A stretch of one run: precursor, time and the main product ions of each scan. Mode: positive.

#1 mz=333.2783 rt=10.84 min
(158.9601, 47)
(235.0975, 45)
(244.1148, 47)
(246.2964, 48)
(254.2656, 57)
(265.9751, 41)
(267.1026, 44)
(291.1247, 48)
(291.1960, 49)
(297.0534, 49)
(311.8043, 46)
(331.2054, 63)
(331.2539, 86)
(333.2763, 999)

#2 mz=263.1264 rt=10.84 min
(109.1032, 56)
(154.0501, 56)
(199.0903, 69)
(200.9566, 55)
(258.8339, 52)
(261.0194, 44)
(261.1304, 321)
(263.1259, 999)

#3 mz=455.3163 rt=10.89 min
(184.8928, 122)
(217.1026, 57)
(253.1434, 64)
(254.2498, 64)
(254.2752, 63)
(270.7976, 61)
(275.1613, 67)
(296.1417, 61)
(298.9122, 57)
(320.8533, 79)
(413.2643, 100)
(434.8867, 64)
(453.2266, 63)
(455.3116, 999)

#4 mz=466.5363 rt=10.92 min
(152.0779, 73)
(158.9621, 73)
(226.9499, 136)
(296.2003, 64)
(321.2341, 56)
(336.9390, 62)
(375.0992, 63)
(407.3259, 56)
(408.3349, 57)
(413.3816, 55)
(463.3293, 70)
(463.3659, 69)
(464.3495, 91)
(466.5338, 999)

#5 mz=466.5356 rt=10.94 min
(158.9649, 116)
(240.2620, 95)
(254.2787, 56)
(294.9342, 66)
(349.3487, 56)
(355.2211, 60)
(398.1513, 64)
(399.2760, 67)
(408.3268, 56)
(423.5070, 56)
(463.4707, 67)
(464.2971, 62)
(464.3654, 84)
(466.5350, 999)

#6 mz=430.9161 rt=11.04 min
(122.0558, 81)
(156.9492, 81)
(158.9636, 216)
(159.9668, 59)
(192.0792, 85)
(226.9510, 999)
(227.9532, 174)
(296.9804, 80)
(320.8664, 67)
(333.2770, 59)
(346.2492, 70)
(362.9366, 60)
(411.3487, 80)
(428.2020, 63)

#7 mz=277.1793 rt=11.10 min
(200.8809, 72)
(254.0585, 47)
(259.2126, 103)
(275.1125, 112)
(275.1618, 65)
(277.1787, 999)

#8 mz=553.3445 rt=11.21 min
(94.1137, 98)
(227.0650, 159)
(306.3164, 100)
(341.6861, 104)
(385.3526, 102)
(441.4289, 175)
(464.7453, 104)
(497.5183, 999)
(498.5198, 818)
(506.8010, 153)
(508.8042, 145)
(550.8726, 132)
(551.6826, 108)
(551.8232, 106)

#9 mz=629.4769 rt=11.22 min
(179.1986, 91)
(184.1628, 84)
(227.0612, 287)
(250.2759, 107)
(263.2869, 131)
(275.3013, 84)
(276.2929, 86)
(291.2968, 999)
(292.2970, 133)
(333.3635, 193)
(361.4087, 128)
(362.4135, 176)
(363.4303, 118)
(626.8000, 110)

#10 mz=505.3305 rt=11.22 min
(178.9269, 545)
(227.0597, 610)
(263.2041, 545)
(301.3506, 610)
(312.0748, 649)
(321.0163, 558)
(322.3106, 597)
(371.3453, 895)
(391.0542, 714)
(438.9301, 558)
(440.3425, 584)
(466.4679, 662)
(503.6508, 558)
(503.7388, 999)

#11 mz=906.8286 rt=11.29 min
(159.0391, 154)
(227.0612, 999)
(296.1067, 100)
(363.1043, 147)
(431.1205, 132)
(437.4130, 100)
(499.1501, 99)
(587.5655, 107)
(635.1875, 272)
(703.2036, 178)
(767.8059, 90)
(771.2161, 178)
(806.7703, 106)
(904.0100, 93)

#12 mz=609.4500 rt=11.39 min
(227.0612, 215)
(234.2700, 150)
(275.2975, 630)
(276.2988, 312)
(300.2083, 101)
(315.3455, 999)
(316.3513, 126)
(337.0892, 164)
(343.3837, 197)
(348.1569, 103)
(386.8029, 114)
(563.7194, 146)
(564.7183, 125)
(605.0087, 110)

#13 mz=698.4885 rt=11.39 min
(159.0395, 429)
(192.1943, 89)
(227.0610, 999)
(234.2600, 89)
(249.2964, 122)
(291.1710, 89)
(363.1008, 272)
(365.1000, 104)
(407.9372, 97)
(431.1231, 572)
(499.1491, 290)
(567.1667, 220)
(625.1424, 97)
(635.1908, 110)

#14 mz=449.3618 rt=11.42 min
(56.9895, 333)
(149.0972, 373)
(159.0402, 419)
(201.0537, 242)
(217.0271, 368)
(226.9917, 288)
(227.0623, 999)
(243.0450, 429)
(244.0599, 383)
(283.8890, 298)
(330.8257, 247)
(363.1083, 247)
(377.1992, 237)
(432.5136, 262)

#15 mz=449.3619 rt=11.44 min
(106.9994, 437)
(108.0189, 468)
(169.1291, 635)
(184.1303, 520)
(208.0924, 448)
(227.0615, 999)
(243.0418, 437)
(244.0564, 458)
(334.2638, 520)
(344.1671, 448)
(376.3492, 448)
(380.4231, 552)
(403.4614, 510)
(446.4220, 437)

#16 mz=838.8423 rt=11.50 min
(134.1624, 76)
(159.0395, 176)
(227.0609, 999)
(227.1003, 82)
(228.0682, 85)
(363.0996, 236)
(431.1189, 164)
(499.1407, 83)
(567.1623, 298)
(635.1859, 284)
(703.2039, 198)
(705.2092, 76)
(771.2268, 123)
(772.2174, 87)

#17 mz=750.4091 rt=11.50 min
(227.0601, 335)
(228.0607, 124)
(363.0982, 78)
(403.4343, 73)
(431.1187, 143)
(703.2216, 80)
(709.7215, 999)
(710.7278, 586)
(710.8316, 79)
(711.7266, 892)
(712.7203, 313)
(713.0925, 75)
(747.2245, 75)
(748.2233, 140)

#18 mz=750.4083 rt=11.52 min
(159.0453, 169)
(227.0602, 150)
(363.0995, 70)
(380.1045, 66)
(619.7270, 68)
(693.6691, 95)
(706.1220, 75)
(709.7190, 999)
(710.7269, 350)
(711.7217, 793)
(712.7247, 249)
(713.7293, 96)
(747.2054, 131)
(747.9458, 64)

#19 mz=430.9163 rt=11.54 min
(91.0202, 58)
(108.0459, 64)
(116.0460, 69)
(159.0398, 283)
(163.1680, 56)
(210.1851, 61)
(227.0617, 999)
(295.0876, 153)
(312.3274, 56)
(321.0104, 60)
(428.4166, 120)
(428.4435, 74)
(428.5038, 97)
(429.2113, 58)

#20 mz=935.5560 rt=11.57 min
(227.0613, 397)
(363.0977, 105)
(431.1181, 128)
(503.4879, 999)
(504.4933, 281)
(505.4943, 112)
(547.4936, 84)
(579.5411, 129)
(606.5765, 96)
(607.5530, 311)
(608.5495, 154)
(609.5565, 84)
(693.6281, 425)
(694.6260, 173)

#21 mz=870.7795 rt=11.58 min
(50.9600, 99)
(159.0398, 564)
(227.0605, 999)
(363.0983, 302)
(431.1197, 369)
(447.0120, 103)
(465.4402, 112)
(489.0056, 110)
(499.1403, 135)
(567.1575, 337)
(593.5694, 215)
(635.1816, 202)
(705.8416, 124)
(737.1597, 119)

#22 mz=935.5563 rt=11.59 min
(227.0069, 193)
(503.3668, 999)
(504.3680, 332)
(505.3694, 98)
(520.3719, 91)
(521.3789, 70)
(547.3541, 100)
(580.4083, 72)
(606.4305, 115)
(607.4037, 274)
(608.4064, 184)
(609.3982, 74)
(693.4601, 339)
(694.4633, 192)

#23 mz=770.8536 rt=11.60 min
(159.0023, 411)
(227.0046, 999)
(228.0078, 73)
(345.2411, 113)
(345.2855, 71)
(363.0170, 95)
(380.0096, 102)
(431.0178, 229)
(489.3376, 72)
(499.0206, 325)
(501.0296, 78)
(567.0232, 260)
(568.0210, 97)
(635.0320, 184)

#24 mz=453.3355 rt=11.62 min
(184.9822, 16)
(185.1339, 15)
(187.0364, 231)
(188.0383, 52)
(226.9485, 16)
(317.2014, 15)
(372.2482, 17)
(413.2659, 17)
(418.7566, 15)
(420.2160, 18)
(450.3742, 16)
(451.3086, 24)
(451.3795, 21)
(453.3338, 999)

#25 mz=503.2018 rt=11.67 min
(83.9893, 229)
(107.0000, 199)
(151.1802, 195)
(184.9316, 372)
(227.0055, 747)
(252.9481, 195)
(320.9417, 244)
(365.3525, 214)
(439.2502, 199)
(443.3838, 206)
(467.3860, 218)
(468.7770, 225)
(500.4938, 259)
(501.4601, 999)

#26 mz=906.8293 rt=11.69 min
(159.0038, 209)
(227.0033, 999)
(363.0137, 182)
(431.0213, 176)
(499.0206, 123)
(567.0245, 187)
(635.0333, 320)
(771.0216, 190)
(825.7396, 122)
(839.0430, 130)
(885.7468, 108)
(886.7638, 104)
(903.7668, 122)
(904.7883, 251)

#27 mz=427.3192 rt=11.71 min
(159.0405, 149)
(227.0617, 999)
(252.9931, 31)
(275.2841, 31)
(282.7661, 32)
(293.0959, 50)
(357.3171, 37)
(358.3177, 31)
(363.4308, 31)
(388.8638, 31)
(424.4940, 66)
(425.4926, 38)

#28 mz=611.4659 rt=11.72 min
(247.2867, 70)
(275.2946, 999)
(276.2973, 182)
(345.4047, 38)
(346.4120, 155)
(347.4184, 53)
(565.7321, 42)

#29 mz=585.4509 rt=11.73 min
(149.1712, 125)
(175.1896, 101)
(235.2440, 116)
(273.3162, 134)
(275.2974, 149)
(276.3027, 110)
(289.3351, 114)
(315.3440, 999)
(316.3494, 281)
(320.3875, 154)
(344.4018, 207)
(346.4085, 110)
(347.4228, 107)
(539.7048, 137)

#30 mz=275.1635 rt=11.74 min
(111.9103, 391)
(150.0760, 330)
(153.8430, 469)
(200.2106, 347)
(201.1554, 321)
(215.2491, 347)
(227.1358, 321)
(231.2467, 313)
(254.1902, 460)
(255.2880, 477)
(273.1087, 339)
(273.2290, 608)
(273.2736, 625)
(273.2978, 999)

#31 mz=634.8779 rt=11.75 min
(159.0414, 551)
(160.1209, 93)
(191.2016, 81)
(227.0614, 853)
(286.3296, 87)
(291.2957, 101)
(292.3082, 82)
(363.1017, 999)
(363.4123, 116)
(364.1053, 81)
(385.4330, 78)
(431.1205, 519)
(499.1353, 172)
(621.6617, 93)

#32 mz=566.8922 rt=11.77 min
(115.9348, 91)
(159.0396, 435)
(216.2728, 82)
(225.2019, 89)
(227.0604, 999)
(295.0816, 104)
(347.4029, 89)
(363.1014, 774)
(365.1031, 131)
(431.1197, 626)
(499.1422, 193)
(528.5647, 81)
(564.5981, 81)
(564.7421, 129)

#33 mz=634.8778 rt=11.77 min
(159.0401, 451)
(227.0602, 999)
(292.3093, 97)
(293.0966, 86)
(293.3060, 87)
(295.0786, 106)
(363.0959, 902)
(402.1552, 87)
(431.1184, 634)
(432.1302, 140)
(499.1374, 90)
(631.8828, 70)
(632.7465, 129)
(632.8347, 77)

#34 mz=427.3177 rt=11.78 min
(102.0378, 81)
(159.0418, 304)
(165.1683, 85)
(166.1727, 85)
(208.2160, 68)
(227.0636, 999)
(275.2913, 101)
(277.2701, 66)
(302.2881, 87)
(352.3293, 70)
(357.3169, 72)
(424.5029, 85)
(425.3729, 103)
(425.4263, 72)

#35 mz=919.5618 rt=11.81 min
(227.0595, 575)
(476.4825, 374)
(503.4853, 914)
(504.4915, 502)
(591.5482, 960)
(592.5529, 467)
(607.5470, 398)
(677.6312, 359)
(815.9467, 409)
(832.9512, 999)
(833.9487, 657)
(875.9914, 417)
(901.9858, 938)
(902.9882, 506)

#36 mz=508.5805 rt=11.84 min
(208.0581, 749)
(236.2354, 610)
(244.2362, 597)
(372.3399, 569)
(373.3317, 597)
(374.4442, 624)
(406.3622, 569)
(439.3586, 999)
(449.1241, 847)
(465.7461, 583)
(492.7689, 805)
(500.8492, 610)
(502.8919, 583)
(505.7278, 874)

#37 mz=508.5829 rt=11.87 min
(183.1297, 666)
(297.2868, 970)
(307.0524, 637)
(310.9578, 565)
(312.0787, 709)
(371.3343, 927)
(440.3540, 666)
(446.3357, 869)
(492.5836, 579)
(505.6818, 680)
(505.7570, 767)
(506.4611, 869)
(506.5706, 999)
(506.7389, 565)

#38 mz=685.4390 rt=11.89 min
(227.0641, 999)

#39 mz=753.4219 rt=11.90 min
(227.0638, 221)
(448.1284, 147)
(619.8372, 116)
(685.7683, 999)
(686.7662, 366)
(687.7806, 254)
(695.6799, 114)
(709.7251, 465)
(710.7308, 231)
(711.7184, 585)
(712.7245, 198)
(713.7369, 116)
(749.8615, 118)
(750.8637, 147)

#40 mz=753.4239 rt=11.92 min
(94.1117, 67)
(159.0405, 147)
(243.0428, 73)
(431.1859, 71)
(619.1776, 68)
(685.7640, 999)
(686.7694, 314)
(687.7708, 147)
(694.7035, 73)
(709.7228, 313)
(710.7285, 433)
(711.7287, 305)
(712.7325, 138)
(713.7338, 133)

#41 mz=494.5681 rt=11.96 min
(98.1362, 121)
(159.0387, 168)
(174.2233, 146)
(227.0625, 999)
(232.2862, 119)
(327.0275, 127)
(386.1328, 127)
(404.8421, 171)
(420.6656, 127)
(463.9728, 130)
(465.7751, 121)
(470.0648, 179)
(486.8511, 121)
(492.9098, 132)

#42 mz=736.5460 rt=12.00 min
(159.0404, 148)
(227.0098, 103)
(227.0636, 999)
(282.9541, 101)
(329.2708, 111)
(363.1005, 211)
(365.1184, 109)
(431.1234, 442)
(432.1151, 118)
(499.1409, 99)
(567.1533, 150)
(663.7687, 99)
(733.9492, 105)
(734.1791, 176)

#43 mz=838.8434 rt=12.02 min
(159.0420, 127)
(227.0607, 999)
(266.1040, 89)
(295.0822, 124)
(363.1003, 266)
(420.3865, 90)
(431.1194, 246)
(433.1270, 133)
(499.1288, 107)
(567.1636, 376)
(635.1891, 133)
(703.2060, 298)
(771.2203, 162)
(774.0439, 79)

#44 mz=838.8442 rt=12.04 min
(91.0224, 72)
(159.0403, 227)
(160.0456, 72)
(227.0614, 999)
(228.0668, 102)
(295.0769, 176)
(363.1049, 148)
(431.1172, 311)
(499.1434, 207)
(510.6181, 70)
(567.1636, 298)
(635.1781, 105)
(703.2075, 220)
(771.2283, 101)

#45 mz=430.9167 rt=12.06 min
(95.9321, 69)
(159.0391, 221)
(160.0481, 62)
(160.7970, 54)
(184.9771, 58)
(200.1490, 52)
(227.0618, 999)
(228.0647, 57)
(294.3490, 59)
(295.0822, 103)
(309.3240, 52)
(363.4243, 68)
(388.2920, 57)
(389.0416, 58)

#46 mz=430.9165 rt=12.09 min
(159.0410, 297)
(181.9113, 51)
(226.8391, 51)
(226.8799, 45)
(227.0619, 999)
(228.0657, 101)
(229.0613, 78)
(277.2470, 46)
(284.3358, 46)
(321.0255, 55)
(363.0945, 85)
(385.3240, 54)
(387.3667, 54)
(429.3941, 53)

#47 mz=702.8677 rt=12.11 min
(159.0403, 536)
(189.8169, 95)
(227.0614, 999)
(295.0829, 185)
(314.7606, 110)
(363.1014, 431)
(431.1228, 753)
(433.1280, 110)
(499.1379, 220)
(567.1593, 284)
(569.1959, 101)
(635.1839, 164)
(663.7775, 108)
(700.3317, 133)

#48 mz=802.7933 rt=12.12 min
(136.1293, 114)
(136.1742, 164)
(216.0825, 108)
(225.1630, 93)
(227.0607, 999)
(291.3134, 125)
(301.0467, 108)
(363.0979, 408)
(384.3943, 112)
(431.1217, 240)
(499.1379, 216)
(771.2609, 97)
(772.1652, 95)
(800.9629, 99)

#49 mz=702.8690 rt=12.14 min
(91.0223, 117)
(111.9820, 102)
(159.0414, 359)
(227.0604, 999)
(295.0809, 95)
(363.1024, 399)
(376.9172, 102)
(431.1227, 971)
(496.5453, 113)
(499.1430, 460)
(567.1666, 295)
(663.7532, 123)
(699.3226, 137)
(699.8264, 178)

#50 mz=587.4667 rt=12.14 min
(233.2648, 43)
(235.2405, 50)
(247.2827, 72)
(249.2675, 64)
(275.2943, 999)
(276.2976, 199)
(277.3015, 36)
(346.4135, 185)
(347.4174, 84)
(541.7272, 57)

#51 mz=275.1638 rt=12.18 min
(159.1953, 384)
(180.0524, 384)
(207.2404, 375)
(215.8308, 461)
(236.7772, 432)
(259.3246, 442)
(273.0562, 346)
(273.2301, 807)
(273.2819, 999)

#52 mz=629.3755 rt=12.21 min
(159.0399, 252)
(194.2197, 303)
(227.0610, 999)
(235.2482, 465)
(263.2462, 248)
(275.2981, 397)
(319.3761, 312)
(346.4179, 632)
(362.4229, 256)
(363.0990, 905)
(431.1244, 508)
(561.7211, 359)
(626.8655, 256)
(627.8102, 295)

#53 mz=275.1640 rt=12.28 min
(92.9759, 561)
(147.9693, 512)
(149.0003, 524)
(163.0797, 524)
(170.1019, 524)
(217.2052, 487)
(251.7764, 585)
(256.1833, 427)
(259.3155, 475)
(273.2191, 487)
(273.2717, 475)
(273.3007, 999)

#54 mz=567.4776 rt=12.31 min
(91.0206, 218)
(118.8555, 125)
(159.0411, 545)
(160.0432, 285)
(194.0313, 139)
(227.0609, 830)
(228.0629, 172)
(295.0852, 396)
(322.9048, 134)
(363.1025, 890)
(431.1254, 999)
(432.1198, 132)
(533.5707, 139)
(564.9395, 151)

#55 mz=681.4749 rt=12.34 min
(227.0597, 300)
(228.0739, 143)
(248.3007, 146)
(275.2965, 999)
(276.1839, 157)
(276.2999, 217)
(338.8183, 143)
(343.3195, 174)
(346.4214, 328)
(385.4190, 177)
(495.4991, 240)
(613.7751, 211)
(614.7770, 214)
(644.7202, 151)

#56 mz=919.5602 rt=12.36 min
(227.0607, 792)
(295.0749, 192)
(363.1107, 150)
(431.1294, 148)
(503.4860, 999)
(504.4890, 747)
(505.4989, 207)
(563.5309, 235)
(591.5475, 845)
(592.5491, 244)
(607.5483, 516)
(608.5450, 156)
(677.6353, 193)
(917.9834, 325)

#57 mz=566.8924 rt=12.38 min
(159.0422, 332)
(227.0617, 679)
(228.0639, 51)
(295.0829, 211)
(363.1030, 587)
(364.1069, 104)
(431.1238, 999)
(432.1277, 108)
(433.1152, 76)
(466.7616, 47)
(499.1434, 64)
(533.5836, 73)
(564.8872, 78)
(566.8943, 59)

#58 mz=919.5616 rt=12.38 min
(159.0396, 128)
(227.0598, 243)
(499.1331, 142)
(503.4880, 999)
(504.4900, 520)
(532.4918, 110)
(537.5052, 127)
(591.5465, 210)
(592.5423, 168)
(607.5413, 141)
(607.5589, 149)
(677.6349, 141)
(678.6257, 113)
(917.9857, 392)

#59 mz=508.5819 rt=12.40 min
(161.1757, 322)
(283.3127, 235)
(371.3393, 999)
(413.4720, 255)
(423.3141, 295)
(435.7162, 288)
(464.7518, 215)
(481.3019, 329)
(482.5431, 248)
(492.4638, 309)
(493.7458, 262)
(505.5676, 201)
(506.6097, 315)
(506.8220, 429)

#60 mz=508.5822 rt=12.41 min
(146.1877, 505)
(159.0426, 482)
(227.0593, 976)
(309.0446, 670)
(363.1101, 541)
(434.3763, 517)
(467.5320, 470)
(470.1788, 470)
(470.6537, 623)
(477.8853, 517)
(505.7589, 646)
(506.5024, 494)
(506.5395, 999)
(506.8086, 741)

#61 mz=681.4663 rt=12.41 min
(159.0387, 266)
(209.2146, 260)
(227.0600, 228)
(275.2968, 664)
(345.4050, 271)
(346.4153, 999)
(363.4253, 332)
(364.4396, 188)
(385.4176, 344)
(411.3951, 179)
(422.6766, 176)
(613.7666, 358)
(615.8030, 185)
(678.7776, 205)

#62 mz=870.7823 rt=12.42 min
(159.0406, 191)
(227.0619, 999)
(227.1636, 115)
(266.0917, 95)
(297.0815, 93)
(363.1027, 146)
(391.4414, 98)
(431.1251, 320)
(481.7752, 95)
(567.1600, 293)
(592.5535, 93)
(635.1899, 146)
(857.0972, 93)
(867.9973, 131)

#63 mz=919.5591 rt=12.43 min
(227.0065, 326)
(363.0132, 109)
(476.3729, 88)
(503.3636, 660)
(504.3689, 327)
(537.3727, 174)
(565.3746, 135)
(591.3967, 135)
(607.4084, 91)
(677.4527, 68)
(813.7161, 100)
(830.7324, 112)
(899.7538, 105)
(917.7656, 999)

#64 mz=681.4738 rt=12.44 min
(158.9968, 183)
(227.0022, 199)
(275.2278, 999)
(276.2454, 304)
(289.2512, 177)
(303.2968, 267)
(345.3244, 199)
(346.3318, 546)
(348.3388, 220)
(363.3385, 310)
(385.3307, 223)
(495.3784, 174)
(567.6026, 199)
(613.6277, 304)

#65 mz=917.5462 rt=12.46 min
(158.9988, 283)
(227.0051, 591)
(503.3650, 999)
(504.3662, 601)
(508.6999, 219)
(532.3661, 198)
(537.3845, 347)
(591.4069, 320)
(592.4023, 200)
(607.4042, 193)
(677.4763, 200)
(830.7300, 274)
(857.7231, 230)
(900.7414, 251)

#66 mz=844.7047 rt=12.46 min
(227.0038, 41)
(433.4484, 999)
(434.4521, 336)
(435.4503, 51)
(451.4641, 120)
(452.4622, 58)

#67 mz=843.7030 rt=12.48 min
(159.0038, 72)
(227.0039, 313)
(363.0275, 53)
(433.4509, 999)
(434.4554, 484)
(435.4552, 49)
(436.4522, 57)
(451.4641, 207)
(452.4688, 46)
(547.6785, 45)
(567.0356, 45)
(567.0773, 46)
(840.9730, 58)
(841.8945, 66)

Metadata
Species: Cyanobacteria
MS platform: maXis
Preparation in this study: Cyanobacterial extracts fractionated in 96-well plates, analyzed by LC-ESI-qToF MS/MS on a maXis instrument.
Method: LC-ESI-qToF MS/MS, maXis
Dataset: Cyanobacteria
Repository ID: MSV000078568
